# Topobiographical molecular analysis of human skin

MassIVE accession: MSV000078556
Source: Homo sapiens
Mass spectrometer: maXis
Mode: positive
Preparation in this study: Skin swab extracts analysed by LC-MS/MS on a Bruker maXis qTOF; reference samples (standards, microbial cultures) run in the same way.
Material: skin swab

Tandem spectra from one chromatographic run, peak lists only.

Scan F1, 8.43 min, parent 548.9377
115.075 41
115.112 178
117.091 200
173.153 340
174.155 65
175.133 89
214.152 77
231.194 191
233.175 76
243.176 49
269.718 135
270.220 79
272.196 113
291.216 42
298.739 110
301.215 44
327.760 63
328.259 40
356.777 48
359.259 37
405.321 38
539.912 999
540.413 786
540.916 242
541.415 81
542.388 324
542.890 187
543.391 68

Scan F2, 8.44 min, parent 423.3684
107.084 221
120.093 96
121.100 165
133.099 96
135.111 132
137.133 193
143.002 136
143.084 169
161.133 156
165.168 96
175.156 96
177.166 225
189.165 148
191.143 148
191.175 132
205.194 124
217.193 353
219.170 249
231.211 237
257.226 120
259.204 104
259.239 148
271.242 140
313.252 144
327.266 999
328.275 140
339.265 417
340.271 205

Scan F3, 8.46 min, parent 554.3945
115.111 79
117.090 30
173.153 159
185.133 39
214.154 90
231.194 56
243.175 74
272.196 64
272.699 58
301.216 58
301.718 36
542.389 189
542.890 230
543.391 115
543.896 54
550.902 566
551.405 999
551.905 692
552.408 162

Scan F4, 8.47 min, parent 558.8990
111.085 73
115.111 185
117.090 224
120.087 96
167.142 73
173.150 125
222.131 76
231.193 135
232.199 76
251.167 76
280.188 158
280.688 86
283.269 96
289.185 76
305.089 115
309.206 76
347.245 73
367.251 96
481.230 102
550.373 600
550.878 425
551.376 109
553.929 171
554.944 86
555.392 208
556.423 129
558.891 999

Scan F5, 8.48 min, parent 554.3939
115.111 68
173.153 152
185.134 32
214.154 118
231.194 74
243.175 66
272.196 81
272.697 43
289.234 33
301.217 57
301.717 33
359.759 34
542.391 162
542.892 219
543.392 144
543.894 39
550.903 614
551.405 999
551.907 688
552.408 188

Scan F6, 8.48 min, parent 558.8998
115.113 328
152.965 150
173.152 419
175.129 387
189.005 188
231.195 150
237.066 145
248.067 140
249.062 252
251.161 242
251.189 156
259.160 134
264.067 167
280.185 354
305.096 145
307.101 140
309.200 188
347.183 204
367.742 140
504.306 134
550.377 999
550.874 478
551.375 365
551.882 204
553.920 150
554.432 183
555.385 403
556.381 129

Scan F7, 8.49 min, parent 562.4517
107.966 145
115.114 285
173.153 551
191.027 151
231.194 182
233.067 151
251.162 315
255.235 163
259.160 169
289.236 212
290.243 163
309.203 315
310.191 151
330.218 145
348.288 151
356.769 169
445.262 151
531.386 151
539.905 236
550.878 285
551.378 666
553.924 618
554.426 297
558.892 527
559.386 999
559.889 660
560.355 630
560.859 285

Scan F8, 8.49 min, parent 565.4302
152.115 100
159.136 115
173.156 191
199.126 110
231.194 181
233.174 161
269.722 156
283.731 110
317.216 110
337.092 141
405.332 105
429.772 105
539.913 186
540.415 105
542.378 171
542.887 146
553.927 226
554.424 271
554.919 105
557.512 105
561.868 487
562.366 437
562.437 577
562.868 266
562.940 999
563.327 110
563.443 482
563.886 125

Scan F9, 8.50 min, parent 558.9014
115.113 144
173.154 527
174.154 116
191.017 104
231.196 264
249.045 168
251.167 108
252.164 164
289.232 180
291.212 104
307.101 108
338.223 168
347.282 212
367.260 104
405.328 128
423.329 120
503.289 112
537.029 124
550.377 999
550.877 623
551.377 432
551.875 132
553.926 352
554.438 296
555.383 128
555.885 112

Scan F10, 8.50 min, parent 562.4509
95.090 92
115.111 239
117.090 118
173.154 181
223.140 86
251.058 150
261.142 92
289.231 140
290.245 95
396.287 89
482.230 83
484.231 76
540.411 76
542.394 89
550.376 197
550.876 293
551.385 194
552.388 111
553.929 385
554.431 156
557.000 80
558.889 194
559.386 414
559.885 321
560.359 239
560.866 118
560.885 137
562.443 999

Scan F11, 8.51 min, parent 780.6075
101.095 339
115.111 999
116.116 410
117.091 696
118.093 696
166.129 410
173.154 838
174.153 374
175.133 731
177.124 392
207.171 357
231.194 517
233.173 696
353.319 357
356.773 357
376.321 410
429.277 357
438.355 446
469.311 357
544.412 357
553.386 696
553.873 374
554.385 392
617.508 357
656.976 410
738.516 357
772.088 357
775.536 374

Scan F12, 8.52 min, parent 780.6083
99.080 204
115.112 336
117.090 601
173.150 999
197.117 204
230.826 214
231.193 408
233.177 326
241.198 214
270.150 234
289.240 234
290.238 245
291.219 367
314.203 214
349.261 204
371.245 214
424.323 224
429.278 367
469.341 224
487.351 234
559.941 275
571.398 224
766.119 224
772.060 662
772.570 204
778.212 194

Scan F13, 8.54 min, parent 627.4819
117.087 77
118.095 84
215.163 125
227.195 77
231.161 90
231.192 80
233.175 129
251.139 80
282.216 108
283.296 94
290.716 80
307.096 80
311.293 97
320.244 77
501.311 80
553.382 136
553.869 97
575.302 77
581.437 125
618.963 125
619.471 212
620.426 84
621.432 118
621.931 80
624.515 80
624.813 84
625.469 108
627.475 999

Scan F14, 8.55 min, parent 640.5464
129.088 70
131.068 73
133.087 311
157.119 149
175.139 70
177.110 101
183.095 76
187.136 76
221.087 70
253.283 73
265.163 98
283.189 70
310.198 70
327.203 101
341.339 190
359.376 76
371.226 235
385.364 89
407.290 79
427.784 82
472.871 76
535.459 73
560.384 92
601.395 79
621.485 121
623.504 999
624.516 450
625.506 159

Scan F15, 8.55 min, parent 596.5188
116.987 93
117.092 93
119.084 93
133.084 186
134.083 108
167.178 98
177.111 362
182.101 103
222.140 98
273.168 98
276.239 103
283.182 108
291.201 171
301.292 98
313.885 108
327.202 206
328.204 142
341.338 176
384.113 108
385.361 166
395.362 98
402.362 98
405.339 181
435.375 103
507.424 132
579.481 999
580.483 700
593.465 117

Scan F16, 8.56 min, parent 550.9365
115.111 174
117.090 121
173.153 426
175.131 75
214.154 137
231.195 283
233.172 110
243.174 110
269.719 191
272.195 79
272.696 47
289.234 121
298.740 136
299.242 68
301.216 71
327.760 78
359.263 47
371.239 59
539.913 623
540.414 594
540.917 221
541.415 106
542.390 403
542.891 244
543.393 133
548.426 999
548.929 726
549.429 255

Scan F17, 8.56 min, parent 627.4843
117.090 291
151.112 262
157.121 204
182.085 194
184.891 223
224.059 233
226.018 223
231.178 262
233.170 533
270.235 194
290.160 213
290.724 194
295.177 233
311.295 349
328.753 242
348.767 223
351.244 242
412.826 204
447.325 194
500.283 213
618.958 999
619.407 213
619.465 456
619.966 378
622.503 223
624.941 330
625.435 359
625.481 252

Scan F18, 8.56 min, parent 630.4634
115.075 110
155.141 105
157.119 137
158.128 147
163.109 110
215.160 126
233.173 158
239.127 116
303.196 121
312.299 105
322.211 121
333.260 126
339.284 184
361.256 116
429.277 116
431.997 121
487.347 105
568.257 110
611.899 116
618.962 168
619.446 173
619.966 268
620.446 126
621.403 110
627.082 126
627.473 931
627.974 999
628.476 831

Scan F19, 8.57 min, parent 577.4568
115.112 133
117.091 160
125.099 99
173.152 378
215.159 92
231.194 114
233.175 99
241.202 168
243.177 160
272.198 183
272.701 141
290.231 149
298.738 145
304.992 92
340.254 99
482.893 118
521.787 107
568.932 999
569.437 748
569.940 187
570.437 156
571.419 454
571.474 95
571.911 141
572.413 111
575.383 225
575.433 133
575.572 95

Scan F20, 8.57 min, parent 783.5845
115.112 47
117.090 54
173.153 148
175.138 32
185.134 55
193.140 36
231.196 39
233.172 57
289.234 39
310.233 31
371.238 46
429.275 45
463.372 44
487.329 33
617.402 43
772.075 35
772.564 57
779.977 39
780.052 31
780.596 999
780.961 31
781.092 940
781.269 39
781.595 630
781.750 42

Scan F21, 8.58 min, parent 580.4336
112.085 82
115.110 132
117.094 85
170.968 82
173.152 306
175.130 89
213.107 89
214.155 100
231.192 249
233.174 121
243.175 167
269.717 96
270.722 85
298.750 85
299.235 96
312.225 89
330.239 89
349.269 100
365.299 96
568.937 320
569.433 366
569.936 359
571.405 135
571.905 210
572.410 89
577.444 999
577.949 580
578.451 654

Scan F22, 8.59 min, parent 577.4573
115.111 258
117.091 145
173.152 291
174.160 98
175.135 59
214.157 80
231.194 135
233.173 108
243.180 72
269.719 139
270.221 86
298.742 219
299.239 63
327.756 63
328.264 123
331.207 55
335.758 55
347.272 98
356.777 74
405.325 72
424.330 82
568.934 999
569.432 667
569.932 442
570.440 117
571.413 133
571.914 149
572.416 76

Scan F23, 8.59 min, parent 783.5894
115.112 64
117.091 85
173.153 149
174.160 44
175.131 44
231.194 90
241.201 51
253.197 32
429.282 42
772.069 45
774.073 34
779.533 30
780.060 34
780.593 689
781.095 999
781.594 484

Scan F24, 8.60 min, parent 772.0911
115.072 235
115.112 551
116.111 224
117.089 377
173.152 999
174.157 265
175.140 245
231.197 581
232.205 296
233.174 591
235.203 235
241.198 245
269.716 857
270.219 224
272.193 235
278.720 316
289.234 510
298.738 306
327.755 867
328.262 275
336.757 408
357.776 286
385.802 275
394.812 235
417.285 296
426.329 235
534.377 235
763.569 286

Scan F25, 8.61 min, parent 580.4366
115.112 109
117.091 108
173.153 241
174.156 39
175.132 100
214.156 58
231.196 149
233.177 49
243.178 37
269.719 131
272.195 90
298.740 74
299.239 43
301.219 46
327.765 49
359.259 37
369.268 37
405.317 42
568.932 339
569.436 542
569.938 198
570.438 49
571.411 208
571.916 131
572.414 119
577.447 646
577.949 999
578.451 374

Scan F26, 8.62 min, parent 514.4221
143.016 68
167.104 74
175.129 84
177.093 81
181.126 59
185.118 68
215.162 68
221.152 65
233.167 59
312.292 68
422.206 65
430.280 62
441.294 74
466.336 65
477.839 74
511.345 71
512.397 40
514.416 999

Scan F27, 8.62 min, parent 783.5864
115.112 72
117.093 81
173.153 167
175.132 49
231.195 52
234.181 32
269.715 31
772.077 48
780.593 905
781.096 999
781.594 511

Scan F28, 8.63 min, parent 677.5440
131.109 357
153.098 339
193.134 517
202.114 339
205.150 374
206.165 410
215.083 339
275.087 463
318.052 392
321.245 357
331.245 339
337.106 517
340.316 357
365.135 589
417.184 357
441.198 357
497.051 339
543.378 357
566.755 357
582.905 339
591.417 339
603.523 339
612.371 589
640.388 339
663.451 410
664.451 571
675.455 927
675.495 999

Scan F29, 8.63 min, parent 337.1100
158.978 957
182.085 999
218.082 916
324.914 874
335.186 749

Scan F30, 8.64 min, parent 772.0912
115.111 395
117.091 159
157.126 126
159.137 106
173.153 435
174.155 133
175.133 136
227.207 93
231.194 325
232.199 106
233.171 193
269.720 96
270.219 146
270.726 106
289.239 123
291.214 96
298.741 279
327.763 189
328.263 143
347.281 103
357.289 116
365.789 100
397.804 106
463.357 139
582.391 116
582.905 106
589.383 100
772.081 999

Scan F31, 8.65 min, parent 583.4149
115.111 63
173.152 94
185.133 45
214.154 69
231.195 64
233.174 39
243.174 80
272.198 85
272.699 35
301.214 38
330.237 37
369.260 33
371.239 31
571.411 176
571.914 157
572.414 142
572.914 43
579.924 759
580.427 999
580.928 770
581.430 242

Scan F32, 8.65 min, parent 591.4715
115.113 63
173.154 97
182.088 33
231.194 72
251.159 29
280.193 33
307.148 32
309.700 29
310.208 32
338.214 37
367.209 34
400.330 32
423.177 33
448.259 29
568.937 57
579.410 71
579.899 29
582.945 117
583.454 74
583.954 65
587.910 46
588.406 227
588.908 120
589.407 136
589.903 42
591.463 999

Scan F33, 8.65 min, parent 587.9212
93.069 351
117.089 202
133.085 342
173.153 465
253.162 210
285.230 307
309.200 228
405.242 202
405.317 254
519.342 219
569.428 280
579.397 999
579.544 202
579.900 824
580.899 403
582.949 482
583.418 210
583.449 508
584.901 237
585.396 237

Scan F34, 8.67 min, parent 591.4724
115.111 86
173.152 98
283.269 64
296.233 64
301.188 71
365.136 73
403.331 69
425.279 66
568.932 66
569.422 83
571.926 95
579.396 86
579.899 118
580.403 142
580.902 81
582.453 81
582.943 277
583.455 83
584.456 86
587.909 326
588.414 348
588.476 69
588.911 546
589.007 69
589.415 336
589.881 144
589.917 108
591.464 999

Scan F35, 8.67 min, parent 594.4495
115.112 60
117.088 81
160.038 49
173.154 92
194.144 51
231.196 94
243.169 47
259.071 45
301.212 78
322.268 43
497.361 47
526.416 49
547.781 45
568.938 89
569.434 98
572.400 49
578.942 47
582.949 121
583.453 295
584.956 58
590.890 132
591.390 215
591.462 637
591.890 85
591.965 999
592.384 76
592.466 427
594.441 518

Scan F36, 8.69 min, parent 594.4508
115.075 43
115.114 118
173.152 86
227.200 74
231.193 106
241.207 39
272.190 54
278.743 41
554.423 54
568.930 65
569.440 59
569.949 39
571.419 41
582.862 39
582.954 147
583.455 309
587.262 48
590.345 39
590.893 341
591.393 203
591.463 800
591.821 66
591.888 138
591.968 807
592.392 68
592.466 506
592.671 39
594.444 999

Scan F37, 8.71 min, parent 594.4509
115.111 52
135.079 46
171.136 46
173.154 156
227.203 77
231.195 112
232.202 69
289.240 46
298.737 44
341.778 52
400.800 46
415.172 52
463.360 71
568.938 65
569.435 81
582.951 146
583.454 245
583.945 108
590.061 46
590.391 69
590.888 245
591.389 200
591.461 832
591.894 200
591.963 999
592.386 98
592.469 402
594.442 785

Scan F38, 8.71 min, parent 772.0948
115.074 162
115.110 376
116.116 142
117.091 165
173.152 999
174.159 125
175.135 178
231.198 155
232.196 112
233.173 218
269.714 129
270.222 135
272.194 264
289.241 224
298.739 320
299.236 247
317.244 99
327.764 122
328.263 112
357.776 165
365.290 106
385.790 139
429.281 165
444.340 152
463.365 102
487.327 106
582.905 132
764.074 102

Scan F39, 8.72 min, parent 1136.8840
115.075 213
115.111 337
116.116 292
117.091 505
118.094 247
133.090 213
173.151 999
174.156 359
175.108 236
179.066 258
231.195 830
232.196 213
233.171 225
289.238 348
291.212 168
303.868 213
331.183 213
347.279 348
376.066 213
407.305 225
521.397 561
952.733 213
1119.810 763
1120.841 269
1123.775 225
1131.359 213
1134.369 157
1134.856 584

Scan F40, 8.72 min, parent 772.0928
115.077 72
115.111 230
116.114 130
117.091 74
173.153 599
174.158 116
175.133 222
231.194 278
233.174 226
250.201 62
269.717 118
289.238 156
290.241 92
291.221 152
298.742 170
327.761 58
347.275 106
356.781 94
365.786 58
371.239 88
385.802 84
395.820 60
423.841 82
442.335 58
530.899 82
538.436 68
626.956 80
772.081 999

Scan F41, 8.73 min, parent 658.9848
117.090 98
127.153 102
157.123 222
175.133 115
194.122 98
195.977 94
235.160 98
273.273 98
339.282 141
433.337 115
495.261 205
571.902 132
580.277 102
581.398 98
581.902 102
582.405 222
582.899 141
583.407 107
583.901 128
622.404 111
643.441 98
647.986 201
648.479 286
648.991 98
655.464 115
656.493 999
656.992 529
658.976 696

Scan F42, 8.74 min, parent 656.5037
97.105 479
117.093 729
118.091 437
157.123 520
158.966 500
195.143 437
216.166 500
233.183 458
249.136 437
272.203 437
280.242 437
290.733 604
293.192 500
295.197 500
326.249 479
339.299 666
409.793 541
448.313 500
582.406 853
602.673 479
628.385 562
645.656 666
647.980 937
648.487 853
648.971 791
653.592 458
653.975 687
654.466 999

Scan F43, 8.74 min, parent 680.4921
173.157 79
185.890 72
199.133 79
245.222 83
251.045 140
281.125 93
295.238 72
312.229 75
327.078 291
328.087 151
329.088 93
337.103 122
338.108 86
383.140 349
384.146 169
434.811 75
439.204 302
440.202 190
495.266 162
495.323 72
496.267 101
607.391 216
663.451 999
664.458 259
665.457 83
677.389 75
677.523 93
677.617 86

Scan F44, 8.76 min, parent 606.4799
105.069 108
115.114 158
117.089 199
149.066 113
173.154 122
231.198 289
233.158 104
242.202 118
269.718 104
269.791 113
293.207 140
298.741 108
299.242 154
299.748 108
307.745 104
310.776 113
336.775 113
424.341 136
463.361 140
485.353 122
597.953 999
598.455 574
598.960 172
599.448 163
600.435 357
600.932 249
603.412 122
603.451 199

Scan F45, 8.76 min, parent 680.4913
97.064 70
109.095 84
117.089 121
126.066 67
147.116 70
173.159 94
217.193 74
227.201 97
231.198 70
307.107 80
327.077 332
328.079 184
365.148 80
383.141 597
384.144 332
423.338 84
427.771 80
439.204 607
440.205 184
441.202 70
496.264 141
582.398 80
607.396 161
663.452 999
664.451 620
665.460 164
666.472 74
676.628 70

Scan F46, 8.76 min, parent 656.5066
97.101 415
117.086 452
124.080 415
157.121 999
185.080 396
193.154 434
215.164 396
225.075 415
226.943 415
233.173 396
255.153 434
340.103 434
348.778 471
353.827 396
364.186 396
399.253 415
483.367 698
560.737 434
560.930 396
582.388 415
611.028 452
647.988 622
648.480 980
653.114 452
653.394 452
653.951 905
654.463 716
654.526 622

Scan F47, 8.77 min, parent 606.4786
101.097 62
115.110 180
117.091 71
141.113 91
173.151 249
174.154 84
175.134 131
185.131 79
231.193 86
232.199 74
243.175 86
251.189 89
269.718 116
273.757 67
298.739 136
348.284 71
449.315 96
531.900 62
545.364 67
597.841 64
597.956 999
598.458 547
598.958 338
600.432 131
600.928 94
602.444 64
604.452 62

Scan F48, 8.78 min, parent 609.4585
115.114 166
117.093 125
173.154 244
175.136 91
214.153 94
243.172 83
269.720 174
272.198 123
291.209 94
301.215 83
405.329 60
480.398 68
485.344 70
505.378 68
577.474 68
597.955 315
598.455 387
598.957 202
599.459 123
600.433 179
600.939 128
606.466 969
606.968 978
607.174 76
607.471 999
607.908 76

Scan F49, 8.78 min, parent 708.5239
125.019 74
147.108 90
210.916 78
246.117 78
271.924 78
307.111 121
327.079 298
328.073 78
365.135 368
383.139 999
384.141 215
412.268 90
439.203 650
440.203 180
441.205 125
449.126 86
472.240 78
495.265 525
496.264 247
497.259 78
599.378 82
607.393 102
663.449 521
664.457 255
665.449 204
687.401 90
704.521 106
706.983 82

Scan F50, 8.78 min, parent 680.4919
93.069 84
97.064 78
202.137 72
215.170 78
255.235 65
269.719 75
283.259 84
292.219 65
307.107 90
315.752 81
327.082 249
337.113 100
365.134 96
366.137 81
383.140 451
384.147 84
439.202 352
440.207 184
441.211 121
495.262 302
496.273 68
503.360 68
567.035 72
607.395 87
663.452 999
664.461 364
665.449 78
677.063 81

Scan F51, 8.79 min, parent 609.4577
97.065 40
115.077 39
115.111 110
116.116 46
117.091 132
157.119 34
173.153 218
175.131 59
214.156 67
231.194 97
233.173 79
243.173 67
269.720 54
289.237 49
298.738 75
357.289 34
388.278 40
429.288 37
597.954 270
598.455 211
598.958 114
599.468 61
600.432 99
600.932 103
601.433 104
606.467 695
606.970 999
607.470 486
